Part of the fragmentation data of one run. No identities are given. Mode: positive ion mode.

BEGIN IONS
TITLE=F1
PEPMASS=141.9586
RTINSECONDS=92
58.065 18
83.049 28
84.081 100
99.081 66
END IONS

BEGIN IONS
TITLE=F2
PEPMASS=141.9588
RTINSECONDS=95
58.065 20
83.049 17
84.081 100
99.081 56
END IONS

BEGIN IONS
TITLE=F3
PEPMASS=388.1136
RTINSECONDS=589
143.061 5
160.022 6
186.057 8
203.063 21
301.099 25
388.114 100
END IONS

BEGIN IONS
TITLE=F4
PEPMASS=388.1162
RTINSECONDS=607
160.021 6
186.059 10
203.064 7
215.065 5
273.196 7
301.100 32
302.103 7
388.115 100
END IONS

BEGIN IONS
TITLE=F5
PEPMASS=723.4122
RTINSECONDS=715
70.065 16
115.087 14
406.350 5
721.634 13
723.412 100
END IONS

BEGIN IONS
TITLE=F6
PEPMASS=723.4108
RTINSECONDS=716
70.065 13
115.086 16
406.351 7
424.359 6
720.630 6
721.632 12
723.412 100
END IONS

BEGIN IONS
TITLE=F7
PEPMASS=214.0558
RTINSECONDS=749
115.042 7
142.052 29
155.060 3
159.014 5
181.076 5
185.017 23
186.024 33
187.028 5
214.056 100
END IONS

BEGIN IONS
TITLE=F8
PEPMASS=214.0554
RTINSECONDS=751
115.042 8
127.042 6
142.052 34
143.056 5
159.012 8
181.076 5
185.016 23
186.024 37
187.029 4
214.056 100
END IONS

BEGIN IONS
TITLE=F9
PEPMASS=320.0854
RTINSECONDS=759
119.037 10
234.079 4
286.096 13
320.085 100
END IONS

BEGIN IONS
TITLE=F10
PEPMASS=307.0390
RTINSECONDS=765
173.017 11
214.055 5
216.989 64
217.991 8
218.984 5
245.020 6
260.044 100
261.047 22
262.038 6
END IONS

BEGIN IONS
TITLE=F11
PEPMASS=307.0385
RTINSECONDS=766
173.017 11
216.988 61
217.991 7
218.984 4
227.065 2
245.020 7
260.043 100
261.046 17
262.040 7
END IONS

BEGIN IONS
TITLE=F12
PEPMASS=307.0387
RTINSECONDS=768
173.016 13
216.988 65
217.991 9
218.984 6
245.019 5
260.043 100
261.046 13
262.040 7
END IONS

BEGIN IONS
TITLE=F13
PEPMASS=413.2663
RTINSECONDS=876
413.265 100
END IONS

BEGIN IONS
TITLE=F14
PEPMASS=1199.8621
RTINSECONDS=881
379.247 1
413.264 1
415.281 100
416.284 28
417.287 4
433.291 2
807.571 28
808.574 16
809.577 4
END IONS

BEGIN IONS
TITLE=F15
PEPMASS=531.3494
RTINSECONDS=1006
195.003 14
339.291 4
531.349 100
END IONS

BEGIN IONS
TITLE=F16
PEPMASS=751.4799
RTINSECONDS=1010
339.268 2
357.278 4
751.479 100
END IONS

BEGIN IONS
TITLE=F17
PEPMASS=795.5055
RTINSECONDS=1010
70.064 2
734.647 4
735.648 4
795.506 100
END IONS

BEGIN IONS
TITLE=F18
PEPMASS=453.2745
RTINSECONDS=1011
227.201 9
451.303 5
453.273 100
END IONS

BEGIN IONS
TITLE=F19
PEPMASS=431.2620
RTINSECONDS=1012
226.951 5
227.200 10
431.261 100
END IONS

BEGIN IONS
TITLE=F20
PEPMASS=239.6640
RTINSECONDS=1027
165.104 27
167.073 15
218.135 100
225.145 59
230.096 17
END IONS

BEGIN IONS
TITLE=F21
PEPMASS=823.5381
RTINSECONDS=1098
823.538 100
END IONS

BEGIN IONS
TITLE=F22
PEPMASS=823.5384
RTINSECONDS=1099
823.539 100
END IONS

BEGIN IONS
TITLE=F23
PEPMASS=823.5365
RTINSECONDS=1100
823.537 100
END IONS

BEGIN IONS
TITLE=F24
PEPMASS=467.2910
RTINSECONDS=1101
255.232 7
467.289 100
END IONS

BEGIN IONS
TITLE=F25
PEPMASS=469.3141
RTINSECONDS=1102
467.290 33
467.792 20
469.314 100
END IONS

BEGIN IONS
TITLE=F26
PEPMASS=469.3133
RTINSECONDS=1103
467.290 23
467.792 12
469.314 100
END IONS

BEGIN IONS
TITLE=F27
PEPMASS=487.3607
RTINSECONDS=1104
487.361 100
END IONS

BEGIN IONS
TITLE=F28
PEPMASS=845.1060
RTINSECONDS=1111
184.073 4
845.106 100
END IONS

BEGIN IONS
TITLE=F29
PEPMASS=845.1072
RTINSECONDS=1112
184.073 2
845.107 100
END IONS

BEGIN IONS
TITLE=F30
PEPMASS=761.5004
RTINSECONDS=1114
184.073 25
761.502 100
END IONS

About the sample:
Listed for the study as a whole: Alphaproteobacteria, Gammaproteobacteria, Epsilonproteobacteria, Rubrobacteridae
Acquired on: maXis
This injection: extract: acetone extract of biomass; material: bacterial cells; method: C18 reversed phase, positive ESI, maXis QToF
Project: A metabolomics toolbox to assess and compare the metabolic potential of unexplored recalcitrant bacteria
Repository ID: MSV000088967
